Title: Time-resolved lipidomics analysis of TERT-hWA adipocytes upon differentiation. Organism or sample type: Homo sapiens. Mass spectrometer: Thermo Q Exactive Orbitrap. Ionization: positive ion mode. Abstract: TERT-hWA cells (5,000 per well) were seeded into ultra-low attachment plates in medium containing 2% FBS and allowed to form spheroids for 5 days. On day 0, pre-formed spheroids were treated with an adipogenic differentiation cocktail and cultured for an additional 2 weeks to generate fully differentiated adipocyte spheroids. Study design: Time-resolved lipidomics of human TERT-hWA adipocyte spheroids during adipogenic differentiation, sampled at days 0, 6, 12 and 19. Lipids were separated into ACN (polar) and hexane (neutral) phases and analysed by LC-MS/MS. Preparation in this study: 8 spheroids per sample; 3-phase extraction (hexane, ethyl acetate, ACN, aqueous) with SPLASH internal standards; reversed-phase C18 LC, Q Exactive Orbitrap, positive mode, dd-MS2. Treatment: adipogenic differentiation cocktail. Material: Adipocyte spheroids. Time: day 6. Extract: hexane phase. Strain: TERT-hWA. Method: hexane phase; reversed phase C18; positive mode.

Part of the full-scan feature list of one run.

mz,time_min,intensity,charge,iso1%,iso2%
270.978,19.04,5.9e4,-,-,-
283.175,19.04,4.1e4,-,-,-
256.176,19.08,6.5e4,-,-,-
752.792,19.08,6.1e4,-,-,-
476.905,19.08,4.6e4,-,-,-
283.226,19.13,4.9e4,-,-,-
575.504,19.17,1.8e5,-,-,-
909.669,19.17,1.3e5,-,-,-
1055.672,19.17,1.2e5,-,-,-
987.682,19.17,1.1e5,-,-,-
936.689,19.17,8.4e4,-,-,-
911.674,19.17,7.9e4,-,-,-
385.775,19.17,4.8e4,-,-,-
884.771,19.26,2.2e5,1,73,-
355.289,19.26,7.9e4,-,-,-
271.153,19.26,6.7e4,-,-,-
285.242,19.26,6.3e4,-,-,-
385.292,19.26,5.7e4,-,-,-
563.370,19.26,5.6e4,-,-,-
303.290,19.26,5.0e4,-,-,-
330.300,19.26,4.9e4,-,-,-
276.119,19.26,4.9e4,-,-,-
547.472,19.31,2.4e5,-,-,-
308.280,19.31,2.3e5,-,-,-
910.670,19.31,1.5e5,-,-,-
821.847,19.31,1.1e5,-,-,-
956.866,19.31,1.0e5,1,68,-
945.712,19.31,8.7e4,-,-,-
290.285,19.31,6.3e4,-,-,-
429.319,19.31,6.3e4,-,-,-
272.222,19.31,5.6e4,-,-,-
821.678,19.35,2.4e5,-,-,-
863.789,19.35,2.4e5,1,50,-
883.654,19.35,2.1e5,1,58,36
961.667,19.35,1.6e5,-,-,-
1029.658,19.35,1.5e5,1,65,-
560.424,19.35,1.0e5,-,-,-
288.181,19.35,7.5e4,-,-,-
251.128,19.35,6.9e4,-,-,-
751.562,19.35,5.7e4,-,-,-
583.378,19.35,4.3e4,-,-,-
705.583,19.40,1.4e5,-,-,-
363.930,19.40,8.1e4,-,-,-
521.457,19.40,8.0e4,-,-,-
615.488,19.40,5.3e4,-,-,-
878.816,19.44,2.2e5,1,45,-
936.800,19.44,9.2e4,-,-,-
478.179,19.44,5.9e4,-,-,-
723.663,19.49,1.3e5,-,-,-
794.801,19.49,7.4e4,-,-,-
271.227,19.53,4.7e4,-,-,-
910.786,19.58,1.6e5,1,68,-
974.815,19.58,1.2e5,1,66,-
969.733,19.58,8.7e4,1,84,-
915.742,19.58,8.1e4,-,-,-
270.978,19.63,5.8e4,-,-,-
400.234,19.63,5.5e4,-,-,-
476.905,19.63,4.8e4,-,-,-
372.136,19.67,6.3e4,-,-,-
686.440,19.71,6.6e4,-,-,-
943.716,19.76,1.8e5,-,-,-
760.823,19.76,1.6e5,-,-,-
267.158,19.76,6.6e4,-,-,-
415.273,19.76,6.5e4,-,-,-
402.825,19.76,6.1e4,-,-,-
311.256,19.81,6.4e4,-,-,-
349.060,19.81,5.7e4,-,-,-
335.175,19.81,5.5e4,-,-,-
268.176,19.81,5.1e4,-,-,-
267.121,19.81,5.0e4,-,-,-
332.331,19.81,4.4e4,-,-,-
255.059,19.85,2.1e5,-,-,-
731.599,19.85,1.2e5,1,75,-
350.987,19.85,8.2e4,-,-,-
469.330,19.85,7.9e4,-,-,-
481.285,19.85,7.7e4,-,-,-
427.847,19.85,6.4e4,-,-,-
269.136,19.85,6.2e4,-,-,-
355.289,19.85,5.1e4,-,-,-
276.217,19.85,4.6e4,-,-,-
891.742,19.89,2.5e5,1,58,-
553.460,19.89,1.9e5,1,48,-
787.680,19.89,7.9e4,-,-,-
907.718,19.89,6.5e4,-,-,-
293.173,19.89,5.6e4,-,-,-
971.748,19.94,2.0e5,1,61,-
978.843,19.94,8.0e4,-,-,-
567.322,19.94,7.9e4,-,-,-
384.208,19.94,6.3e4,-,-,-
400.828,19.94,6.2e4,-,-,-
1186.882,19.94,6.1e4,-,-,-
408.917,19.94,6.0e4,-,-,-
276.879,19.94,6.0e4,-,-,-
271.116,19.94,5.4e4,-,-,-
470.813,19.94,5.2e4,-,-,-
604.791,19.94,4.8e4,-,-,-
815.785,19.98,1.2e5,-,-,-
829.670,19.98,1.0e5,-,-,-
348.990,19.98,8.1e4,-,-,-
422.327,19.98,7.7e4,-,-,-
468.816,19.98,5.6e4,-,-,-
311.147,19.98,4.4e4,-,-,-
1129.807,20.03,8.8e4,-,-,-
762.821,20.03,6.5e4,-,-,-
299.147,20.03,6.0e4,-,-,-
285.243,20.03,4.9e4,-,-,-
770.852,20.07,1.4e5,-,-,-
917.756,20.07,9.3e4,-,-,-
1131.822,20.07,7.7e4,-,-,-
773.274,20.07,5.3e4,-,-,-
265.143,20.07,4.3e4,-,-,-
488.956,20.12,5.0e4,-,-,-
930.847,20.16,2.5e5,1,78,-
916.833,20.16,1.8e5,1,72,-
782.724,20.16,1.7e5,1,55,-
828.811,20.16,1.2e5,-,-,-
976.832,20.16,1.1e5,1,65,-
875.861,20.16,1.1e5,-,-,-
694.833,20.16,9.2e4,-,-,-
1015.715,20.16,9.2e4,-,-,-
937.701,20.16,8.5e4,-,-,-
479.393,20.16,6.9e4,-,-,-
964.721,20.16,6.8e4,-,-,-
262.050,20.16,6.1e4,-,-,-
285.298,20.16,5.1e4,-,-,-
874.698,20.21,2.3e5,1,70,-
874.716,20.21,1.7e5,-,-,-
431.918,20.21,9.7e4,-,-,-
915.818,20.25,6.2e4,-,-,-
557.446,20.25,5.7e4,-,-,-
352.233,20.25,5.3e4,-,-,-
381.341,20.25,5.2e4,-,-,-
938.816,20.29,1.5e5,1,75,-
938.702,20.29,1.1e5,1,67,-
908.767,20.29,8.9e4,-,-,-
465.378,20.29,7.1e4,-,-,-
252.181,20.29,6.5e4,-,-,-
272.259,20.29,5.8e4,-,-,-
268.175,20.29,5.4e4,-,-,-
575.503,20.34,2.3e5,1,51,-
891.820,20.34,2.1e5,-,-,-
989.700,20.34,1.6e5,-,-,-
911.684,20.34,1.5e5,1,80,-
1057.687,20.34,1.2e5,-,-,-
577.519,20.39,1.4e5,-,-,-
273.139,20.39,7.4e4,-,-,-
368.292,20.39,7.1e4,-,-,-
310.913,20.39,6.4e4,-,-,-
289.141,20.39,5.5e4,-,-,-
892.712,20.43,1.9e5,1,42,-
324.275,20.43,1.8e5,-,-,-
970.727,20.43,1.7e5,-,-,-
832.743,20.43,1.1e5,-,-,-
919.729,20.43,9.0e4,-,-,-
448.351,20.43,6.7e4,-,-,-
497.425,20.43,6.0e4,-,-,-
523.472,20.48,2.5e5,-,-,-
830.736,20.48,2.0e5,-,-,-
827.786,20.48,2.0e5,-,-,-
812.773,20.48,1.5e5,-,-,-
1038.716,20.48,1.5e5,-,-,-
968.852,20.48,8.6e4,-,-,-
389.346,20.48,5.2e4,-,-,-
1186.880,20.52,1.2e5,1,74,-
646.460,20.52,7.7e4,-,-,-
385.776,20.52,6.7e4,-,-,-
892.832,20.57,1.9e5,1,58,-
735.539,20.61,1.8e5,1,60,-
713.559,20.61,1.2e5,-,-,-
332.999,20.61,5.9e4,-,-,-
909.732,20.70,1.9e5,1,55,-
957.790,20.75,2.4e5,1,64,-
817.670,20.75,2.0e5,1,52,-
921.733,20.75,1.9e5,-,-,-
973.764,20.75,6.4e4,-,-,-
311.147,20.75,4.9e4,-,-,-
504.362,20.79,5.4e4,-,-,-
948.753,20.84,1.5e5,1,48,-
919.774,20.84,1.1e5,1,65,-
773.276,20.84,5.2e4,-,-,-
300.896,20.84,5.0e4,-,-,-
442.303,20.84,4.7e4,-,-,-
914.819,20.88,2.0e5,1,74,-
978.849,20.88,1.0e5,1,73,-
577.540,20.88,8.6e4,-,-,-
983.807,20.88,6.4e4,-,-,-
495.835,20.88,5.7e4,-,-,-
252.181,20.88,5.5e4,-,-,-
709.517,20.88,5.2e4,-,-,-
852.716,20.93,7.6e4,-,-,-
270.978,20.93,6.3e4,-,-,-
372.136,20.93,6.1e4,-,-,-
686.441,20.93,5.9e4,-,-,-
841.670,20.93,5.8e4,-,-,-
391.108,20.93,4.8e4,-,-,-
815.712,20.97,1.0e5,1,60,-
335.175,20.97,5.0e4,-,-,-
945.789,21.02,8.5e4,-,-,-
378.901,21.02,8.1e4,-,-,-
940.835,21.06,1.7e5,1,58,-
